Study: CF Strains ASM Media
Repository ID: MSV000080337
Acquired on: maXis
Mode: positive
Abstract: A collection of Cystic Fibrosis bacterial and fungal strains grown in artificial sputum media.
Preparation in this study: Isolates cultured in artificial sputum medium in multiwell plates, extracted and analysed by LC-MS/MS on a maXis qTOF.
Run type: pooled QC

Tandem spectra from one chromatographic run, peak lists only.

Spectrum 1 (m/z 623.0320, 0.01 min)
125.9901;0.08|289.9429;0.09|290.9291;0.10
292.9198;0.08|331.9541;0.19|351.9617;0.07
353.9577;0.08|393.9710;0.20|411.9708;0.06
413.9771;0.19|415.9730;0.13|455.9883;0.12
475.9963;0.20|477.9896;0.48|478.0637;0.08
478.9936;0.11|540.0061;0.77|541.0101;0.13
558.0185;0.30|560.0137;0.06|602.0201;0.10
623.0293;1.00

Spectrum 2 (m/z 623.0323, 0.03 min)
125.9916;0.08|269.9655;0.07|289.9430;0.14
329.9597;0.09|331.9525;0.12|333.9457;0.10
349.9560;0.09|351.9576;0.07|373.9643;0.09
393.9705;0.15|413.9787;0.11|415.9730;0.11
455.9864;0.14|475.9906;0.17|477.9902;0.33
478.9970;0.10|538.0028;0.07|540.0063;0.95
540.0743;0.08|541.0068;0.16|558.0135;0.43
623.0304;1.00

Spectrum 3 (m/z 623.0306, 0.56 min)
125.9929;0.11|245.9382;0.10|289.9429;0.11
290.9231;0.06|292.9218;0.08|331.9539;0.13
349.9608;0.07|351.9600;0.08|352.9449;0.09
393.9722;0.17|413.9734;0.19|415.9702;0.13
455.9850;0.16|457.9854;0.06|475.9936;0.24
477.9880;0.33|478.9843;0.07|540.0062;1.00
541.0109;0.09|558.0135;0.40|602.0138;0.07
623.0315;0.75

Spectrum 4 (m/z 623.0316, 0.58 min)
125.9919;0.08|167.9996;0.06|245.9474;0.07
290.9248;0.07|291.9430;0.06|309.9550;0.06
331.9539;0.07|351.9605;0.09|352.9391;0.10
371.9628;0.08|393.9692;0.20|413.9750;0.14
415.9701;0.13|455.9878;0.12|457.9830;0.07
475.9939;0.17|477.9883;0.35|478.9941;0.08
540.0051;1.00|541.0067;0.09|558.0169;0.31
623.0325;0.81

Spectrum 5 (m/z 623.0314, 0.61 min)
289.9434;0.07|291.9379;0.11|329.9561;0.13
331.9533;0.09|333.9507;0.06|351.9607;0.12
393.9709;0.16|395.9680;0.07|413.9768;0.11
415.9759;0.13|455.9839;0.24|456.9868;0.09
475.9982;0.22|477.9898;0.48|478.9871;0.07
520.0051;0.06|540.0065;1.00|541.0134;0.07
542.0120;0.06|558.0150;0.32|559.0142;0.08
623.0327;0.89

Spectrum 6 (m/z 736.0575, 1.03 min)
115.0376;0.25|122.0539;0.13|255.1036;0.10
277.8157;0.12|352.8929;0.13|377.0075;0.12
482.9803;0.11|484.7162;0.11|492.9789;0.08
509.8439;0.11|526.8557;0.10|534.8064;0.10
546.3793;0.10|566.2819;0.08|579.6570;0.09
582.4026;0.10|584.8325;0.08|608.0222;0.11
619.8677;0.13|640.0084;0.08|644.0099;1.00
645.0017;0.20

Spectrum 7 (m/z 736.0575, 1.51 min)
115.0380;0.12|116.1472;0.12|236.0612;0.09
389.9072;0.08|420.2156;0.11|420.8678;0.10
428.8617;0.11|455.7823;0.09|462.9228;0.08
536.7391;0.06|554.9064;0.08|557.7008;0.06
569.8591;0.06|589.7947;0.05|600.7214;0.11
604.8601;0.05|614.9090;0.07|622.0327;0.07
644.0121;1.00|645.0149;0.20|646.0043;0.07
695.9975;0.10

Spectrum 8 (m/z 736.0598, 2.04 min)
115.0354;0.30|115.0550;0.16|207.9955;0.13
384.9536;0.10|392.9708;0.09|398.8205;0.14
455.9349;0.09|472.8291;0.11|496.8794;0.13
507.8575;0.18|554.6440;0.11|584.9672;0.19
604.8892;0.09|622.0275;0.11|627.7369;0.07
637.0348;0.12|644.0076;1.00|644.3305;0.08
644.7811;0.07|645.0083;0.11|646.0371;0.09
646.6082;0.09

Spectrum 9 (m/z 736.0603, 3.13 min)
115.0354;0.17|158.0595;0.15|159.0833;0.09
344.7586;0.09|419.9424;0.13|436.9508;0.08
492.9259;0.11|496.7287;0.09|500.8798;0.11
527.7412;0.10|535.9240;0.10|559.7632;0.13
568.7679;0.09|577.7728;0.11|586.9737;0.10
592.8301;0.09|602.0569;0.10|622.0246;0.11
641.6187;0.12|644.0109;1.00|645.0134;0.32
646.0059;0.09

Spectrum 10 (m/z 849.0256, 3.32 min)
105.1254;0.09|156.0134;0.17|184.0899;0.08
271.0357;0.19|272.0401;0.07|293.0126;0.15
308.9868;1.00|309.9885;0.07|310.9882;0.07
312.1131;0.09|314.9930;0.13|315.0794;0.07
356.0515;0.09|461.9991;0.08|579.0061;0.12
579.9996;0.10|583.0503;0.09|597.0048;0.18
598.0115;0.15|599.0097;0.09|618.9861;0.08
808.0113;0.09

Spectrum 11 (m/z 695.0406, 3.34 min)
156.0150;0.12|157.0100;0.12|271.0295;1.00
293.0116;0.23|301.0856;0.10|532.0060;0.11
579.0039;0.37|579.0520;0.13|579.9885;0.13
580.9878;0.19|581.0049;0.13|586.5549;0.15
597.0106;0.68|598.0129;0.21|599.0146;0.13
602.9761;0.11|612.9879;0.14|619.0094;0.12
620.1301;0.11|621.0253;0.17|622.0870;0.11
630.4693;0.11

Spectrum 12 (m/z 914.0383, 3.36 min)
255.8917;0.06|271.0291;0.05|293.0140;1.00
293.0611;0.07|294.0113;0.25|295.0088;0.19
311.0227;0.08|313.0235;0.05|314.9979;0.21
618.9576;0.06|621.0117;0.06|630.9736;0.06
644.0097;0.20|644.0785;0.05|645.0100;0.06
645.0450;0.05|660.9210;0.07|694.8756;0.07
717.4094;0.05|734.9363;0.06|777.7487;0.05
867.9167;0.07

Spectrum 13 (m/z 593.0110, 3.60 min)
307.0028;1.00|308.0048;0.16|308.9994;0.36
310.0029;0.07|325.0140;0.04

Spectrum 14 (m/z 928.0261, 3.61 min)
306.9394;0.17|307.0026;1.00|308.0069;0.32
309.0012;0.35|330.9832;0.14|346.9581;0.13
396.9488;0.13|473.9578;0.13|498.8574;0.13
606.9830;0.39|608.9856;0.30|624.9893;0.70
625.0601;0.13|626.9836;0.38|627.9998;0.18
628.9766;0.22|643.9266;0.13|644.0068;0.30
645.2086;0.18|716.8606;0.13|716.9138;0.13
923.9933;0.24

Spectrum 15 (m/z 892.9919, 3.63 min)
156.0153;0.16|256.0507;0.17|285.0208;0.47
287.0162;0.19|307.0044;1.00|308.0018;0.20
308.9998;0.20|328.9857;0.65|358.9889;0.25
468.9815;0.17|469.9894;0.15|483.9741;0.23
607.9839;0.20|608.9724;0.22|624.9910;0.48
625.9898;0.41|626.9873;0.50|627.9899;0.19
628.9684;0.16|629.9821;0.21|630.9528;0.18
646.9936;0.18

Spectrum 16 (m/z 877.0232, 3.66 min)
130.8919;0.08|156.0170;0.08|184.9893;0.07
211.8376;0.09|247.1875;0.08|257.1334;0.07
263.8095;0.08|272.7073;0.08|278.9103;0.09
307.0030;1.00|307.3822;0.09|308.0027;0.29
308.0336;0.08|308.9991;0.59|309.0403;0.14
310.0033;0.24|310.9944;0.07|325.0190;0.07
328.9839;0.13|330.9833;0.08|590.9976;0.08
768.9595;0.08

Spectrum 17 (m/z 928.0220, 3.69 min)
214.9736;0.11|265.1670;0.11|301.0509;0.14
307.0023;1.00|308.0088;0.14|309.0009;0.39
309.9965;0.11|310.9925;0.12|378.9977;0.09
491.9861;0.09|606.9902;0.09|608.9792;0.16
624.9755;0.09|626.9871;0.13|644.0134;0.13
645.0057;0.09|675.9839;0.11|730.7652;0.09
744.0117;0.12|746.8175;0.09|922.9911;0.09
924.0016;0.20

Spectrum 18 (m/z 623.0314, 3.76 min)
125.9939;0.12|290.9235;0.07|329.9540;0.10
331.9522;0.20|351.9604;0.12|352.9424;0.09
373.9676;0.07|391.9723;0.06|393.9735;0.16
395.9596;0.06|411.9808;0.09|413.9776;0.10
415.9694;0.11|455.9902;0.17|457.9880;0.07
475.9915;0.35|477.9887;0.30|479.9876;0.06
540.0080;0.75|541.0059;0.13|558.0162;0.34
623.0305;1.00

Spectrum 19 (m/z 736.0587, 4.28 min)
115.0422;0.27|116.0357;0.13|186.9137;0.13
203.0597;0.10|307.1902;0.13|380.8576;0.12
413.2357;0.10|431.9255;0.14|452.6724;0.10
492.9214;0.12|510.7778;0.11|514.9058;0.14
528.6696;0.11|541.9091;0.12|542.3350;0.10
571.7109;0.10|574.0661;0.11|577.8731;0.10
604.0826;0.10|644.0105;1.00|644.0872;0.11
645.0142;0.28

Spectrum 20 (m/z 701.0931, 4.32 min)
311.0786;0.03|333.0617;0.25|334.0627;0.12
335.0641;0.04|355.0434;1.00|356.0481;0.11
357.0449;0.05

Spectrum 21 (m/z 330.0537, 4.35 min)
92.0506;0.68|119.0595;1.00|130.9965;0.93
143.0350;0.90|149.0620;0.65|153.0049;0.68
157.0814;0.77|177.0571;0.65|182.0218;0.90
183.0209;0.85|183.1204;0.74|185.0920;0.78
190.9604;0.71|193.0262;0.65|194.9921;0.67
195.9731;0.90|202.0583;0.75|223.1645;0.71
249.0379;0.59|285.2704;0.62|313.8599;0.68
325.0727;0.70

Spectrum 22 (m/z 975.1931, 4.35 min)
197.1799;0.03|333.0638;0.08|334.0669;0.03
355.0453;1.00|356.0484;0.17|356.9488;0.03
357.0418;0.11

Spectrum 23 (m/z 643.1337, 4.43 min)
240.0022;0.07|244.9765;0.07|246.9187;0.08
299.1985;0.08|319.0013;0.08|325.1050;0.07
331.9977;0.10|333.0615;1.00|334.0628;0.13
335.0657;0.07|336.0558;0.09|386.0623;0.08
418.0912;0.08|422.2147;0.07|444.8278;0.09
448.8406;0.10|464.9437;0.07|507.0562;0.08
532.0153;0.11|534.0255;0.07|582.9259;0.08
584.6118;0.08

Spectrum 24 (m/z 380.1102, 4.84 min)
154.9932;0.08|164.9865;0.16|173.9654;0.11
174.9185;0.10|174.9445;0.10|177.0757;0.09
184.1117;0.13|212.0691;0.19|228.9747;0.10
232.9533;0.10|238.0825;0.10|239.1007;0.12
241.9308;0.12|256.9390;0.08|268.9648;0.09
272.9897;0.08|284.0916;0.27|312.1224;1.00
313.1301;0.15|316.1956;0.09|334.1044;0.27
335.1201;0.11

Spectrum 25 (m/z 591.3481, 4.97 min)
117.0676;0.04|159.9521;0.03|191.0857;0.03
233.1332;0.16|234.1355;0.07|278.1906;1.00
279.1924;0.29|280.2024;0.03|350.1101;0.03

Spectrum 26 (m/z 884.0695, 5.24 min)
120.9715;0.15|245.1102;0.11|263.0562;1.00
264.0549;0.24|265.0499;0.13|296.0810;0.13
384.0025;0.10|412.9731;0.08|439.8649;0.08
468.7058;0.09|476.7490;0.08|548.8820;0.09
554.6159;0.08|556.0493;0.10|564.7691;0.10
601.8423;0.08|686.7093;0.10|717.8192;0.08
750.0917;0.11|769.0029;0.08|814.0580;0.09
819.9103;0.08

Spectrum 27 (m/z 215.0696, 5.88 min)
82.9824;0.42|84.9954;0.47|98.9970;0.36
121.0765;0.29|135.0314;0.39|138.9915;0.41
159.1134;0.37|184.1103;0.82|185.0731;0.29
210.0418;0.30|212.1050;1.00|212.1472;0.72

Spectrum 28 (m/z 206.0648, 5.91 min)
120.9541;0.39|121.0131;0.33|129.0653;0.45
148.0856;0.56|149.0912;0.53|150.0491;0.50
172.1090;0.53|174.2225;0.75|184.1128;1.00
185.1192;0.54|193.0263;0.42

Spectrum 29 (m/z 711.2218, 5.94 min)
109.8675;0.04|256.9550;0.03|268.0934;0.05
294.1188;0.03|297.2077;0.03|314.1469;0.04
336.1201;0.27|337.1207;0.10|338.1306;0.05
350.7940;0.04|398.0036;0.03|398.0910;0.99
398.1710;0.04|399.0925;0.22|400.0990;0.08
404.0463;0.03|416.1006;1.00|416.1700;0.05
417.1073;0.21|418.1073;0.09|490.1895;0.03
711.2126;0.07

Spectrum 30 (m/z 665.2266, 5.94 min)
87.0475;0.07|169.0170;0.06|239.2317;0.06
249.1353;0.07|262.9547;0.06|268.0958;0.17
319.2042;0.08|329.6983;0.07|334.2000;0.06
336.0232;0.07|336.1186;0.49|337.1224;0.17
338.1290;0.06|350.7642;0.06|352.0942;1.00
353.1012;0.39|354.0948;0.12|378.8203;0.05
446.0237;0.09|603.0480;0.06|622.0181;0.06
650.2635;0.07
